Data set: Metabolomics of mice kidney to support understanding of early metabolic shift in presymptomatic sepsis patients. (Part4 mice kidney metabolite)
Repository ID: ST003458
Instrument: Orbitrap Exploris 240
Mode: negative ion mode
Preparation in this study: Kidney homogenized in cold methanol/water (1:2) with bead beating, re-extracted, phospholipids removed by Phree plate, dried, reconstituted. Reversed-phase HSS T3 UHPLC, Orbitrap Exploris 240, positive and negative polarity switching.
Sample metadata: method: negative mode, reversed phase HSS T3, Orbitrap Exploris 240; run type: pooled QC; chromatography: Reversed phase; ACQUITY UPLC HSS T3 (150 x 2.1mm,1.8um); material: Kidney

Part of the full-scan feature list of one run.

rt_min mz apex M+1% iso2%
8.85 569.206 1.9e5 35 -
8.85 446.161 1.4e5 - -
8.85 197.963 1.0e5 - -
8.86 436.132 1.3e5 - -
8.86 300.067 7.5e4 - -
8.86 472.109 5.7e4 - -
8.87 219.951 8.0e4 - -
8.91 223.901 9.1e4 - -
8.92 119.908 4.0e5 - -
8.94 379.156 3.4e5 21 -
8.94 544.997 2.5e5 33 25
8.94 447.144 1.5e5 24 -
8.94 600.008 1.3e5 - -
8.94 530.024 1.2e5 - -
8.94 396.146 1.1e5 - -
8.94 511.962 9.7e4 - -
8.94 525.087 8.5e4 - -
8.94 513.959 7.6e4 - -
8.94 515.131 7.0e4 - -
8.94 661.062 6.5e4 - -
8.94 164.836 6.4e4 - -
8.94 518.041 5.7e4 - -
8.95 457.099 1.0e5 - -
8.95 149.887 8.8e4 - -
8.95 622.761 5.8e4 - -
8.95 503.066 5.6e4 - -
9.05 421.188 7.0e4 - -
9.06 408.101 2.0e5 - -
9.06 418.130 1.5e5 - -
9.06 398.072 1.1e5 - -
9.06 223.901 9.8e4 - -
9.06 400.069 7.7e4 - -
9.06 421.078 5.9e4 - -
9.08 393.249 4.0e5 24 -
9.08 495.115 2.8e5 25 46
9.08 514.148 1.5e5 21 -
9.08 482.138 1.0e5 31 -
9.08 550.125 8.2e4 - -
9.08 383.221 6.5e4 - -
9.09 459.138 1.8e5 28 -
9.09 510.083 7.8e4 - -
9.09 508.086 7.0e4 - -
9.09 201.859 6.3e4 - -
9.11 462.878 7.3e4 - -
9.15 443.332 3.6e5 29 -
9.15 532.220 1.9e5 24 28
9.15 542.249 1.7e5 26 -
9.15 522.192 9.0e4 - -
9.16 489.214 1.7e5 - -
9.16 133.907 1.3e5 - -
9.16 557.202 1.1e5 - -
9.16 567.157 6.5e4 - -
9.17 506.205 7.9e4 - -
9.26 431.107 6.4e4 - -
9.27 408.101 3.6e5 17 33
9.27 421.079 1.8e5 - -
9.27 373.204 1.5e5 - -
9.27 430.130 1.2e5 - -
9.27 510.133 1.1e5 - -
9.27 418.130 1.1e5 - -
9.27 709.991 9.9e4 - -
9.27 480.103 9.8e4 - -
9.27 520.162 9.4e4 - -
9.27 436.045 8.2e4 - -
9.27 402.066 8.0e4 - -
9.27 434.049 7.6e4 - -
9.30 670.779 5.6e4 - -
9.31 133.907 1.4e5 - -
9.31 250.145 7.0e4 - -
9.32 371.292 7.4e4 - -
9.34 485.279 3.7e5 28 -
9.40 361.166 7.6e4 - -
9.41 529.305 3.0e5 27 -
9.41 560.182 6.2e4 - -
9.41 486.160 6.0e4 - -
9.42 393.172 3.4e5 20 -
9.42 461.160 1.1e5 - -
9.42 539.102 9.9e4 - -
9.42 529.146 7.3e4 - -
9.42 410.162 7.2e4 - -
9.42 503.227 6.9e4 - -
9.42 675.078 6.1e4 - -
9.43 471.115 9.7e4 - -
9.43 518.143 9.5e4 - -
9.43 564.197 7.5e4 - -
9.44 425.170 6.8e4 - -
9.44 514.224 6.1e4 - -
9.45 502.224 2.4e5 - -
9.45 505.173 2.2e5 26 34
9.45 515.202 1.0e5 30 -
9.45 457.298 7.8e4 - -
9.47 520.140 9.8e4 - -
9.47 554.168 7.4e4 - -
9.47 794.085 6.7e4 59 45
9.48 573.332 1.6e5 31 -
9.49 219.951 1.1e5 - -
9.53 617.358 1.1e5 - -
9.57 661.384 7.3e4 - -
9.62 223.902 1.1e5 - -
9.62 102.934 9.1e4 - -
9.66 219.951 9.8e4 - -
9.72 462.805 6.4e4 - -
9.77 101.941 4.4e5 - -
9.77 116.929 3.0e5 - -
9.77 219.833 6.3e4 - -
9.92 337.206 3.8e5 23 -
9.92 223.901 1.2e5 - -
9.97 612.331 1.8e5 37 -
9.99 606.039 2.4e5 45 32
9.99 596.010 1.5e5 43 57
10.00 407.187 1.3e5 25 -
10.01 475.175 7.0e4 - -
10.02 588.331 1.6e5 - -
10.03 564.331 2.6e5 31 -
10.06 341.076 2.0e5 26 -
10.06 299.096 1.1e5 - -
10.06 318.070 1.1e5 - -
10.06 212.921 5.6e4 - -
10.07 500.279 8.4e4 - -
10.07 390.098 8.1e4 - -
10.11 116.929 3.2e5 - -
10.11 230.869 6.6e4 - -
10.16 686.752 5.7e4 - -
10.18 219.951 1.2e5 - -
10.23 381.232 2.4e5 25 -
10.28 223.901 1.1e5 - -
10.34 304.909 8.2e4 - -
10.42 473.836 5.7e4 - -
10.43 425.258 1.6e5 18 -
10.54 209.919 5.8e4 - -
10.56 469.285 8.8e4 - -
10.63 175.962 6.6e4 - -
10.65 223.901 1.2e5 - -
10.65 436.132 6.0e4 - -
10.77 321.211 7.0e4 - -
10.78 175.962 6.4e4 - -
10.94 197.808 5.9e4 - -
11.11 115.921 4.0e5 - -
11.28 153.869 5.6e4 - -
11.45 223.901 1.4e5 - -
11.45 462.878 8.8e4 - -
11.54 223.901 1.0e5 - -
11.60 230.869 5.7e4 - -
11.71 223.901 1.2e5 - -
11.75 223.901 9.2e4 - -
11.77 680.058 7.5e4 61 -
11.79 212.921 6.2e4 - -
11.93 223.902 1.4e5 - -
11.95 219.951 1.3e5 - -
11.98 175.962 6.2e4 - -
12.05 356.130 1.1e5 - -
12.15 133.907 1.8e5 - -
12.15 102.934 9.2e4 - -
12.16 322.888 7.1e4 - -
12.26 390.873 5.7e4 - -
12.27 116.929 3.9e5 - -
12.27 201.859 1.3e5 - -
12.27 230.869 7.5e4 - -
12.44 100.926 5.9e4 - -
12.46 219.951 1.2e5 - -
12.56 223.901 1.2e5 - -
12.61 119.908 3.7e5 - -
12.63 223.901 1.2e5 - -
12.67 175.961 6.4e4 - -
12.73 223.901 1.1e5 - -
12.81 219.951 1.2e5 - -
12.82 119.908 4.1e5 - -
12.94 219.833 7.1e4 - -
12.95 223.901 1.2e5 - -
12.95 222.950 1.1e5 - -
13.03 454.135 2.8e5 25 55
13.03 464.164 1.9e5 35 33
13.03 474.192 1.0e5 - -
13.03 477.141 9.5e4 - -
13.10 115.921 4.3e5 - -
13.10 198.864 6.0e4 - -
13.17 223.901 1.1e5 - -
13.24 462.878 6.1e4 - -
13.30 223.901 1.2e5 - -
13.37 462.878 6.4e4 - -
13.47 223.901 1.1e5 - -
13.59 175.962 6.2e4 - -
13.60 223.901 1.2e5 - -
13.63 131.952 1.2e5 - -
13.64 219.951 1.4e5 - -
13.72 223.901 8.7e4 - -
13.93 597.790 5.9e4 - -
13.94 115.921 4.0e5 - -
13.97 223.901 1.2e5 - -
14.10 686.751 5.7e4 - -
14.15 146.884 5.6e4 - -
14.23 223.902 1.3e5 - -
14.25 462.878 8.4e4 - -
14.27 116.929 4.0e5 - -
14.41 440.155 7.2e4 - -
14.42 475.195 8.5e4 - -
14.45 383.189 4.6e5 32 -
14.45 402.163 3.1e5 30 -
14.45 428.187 1.0e5 - -
14.45 410.198 8.7e4 - -
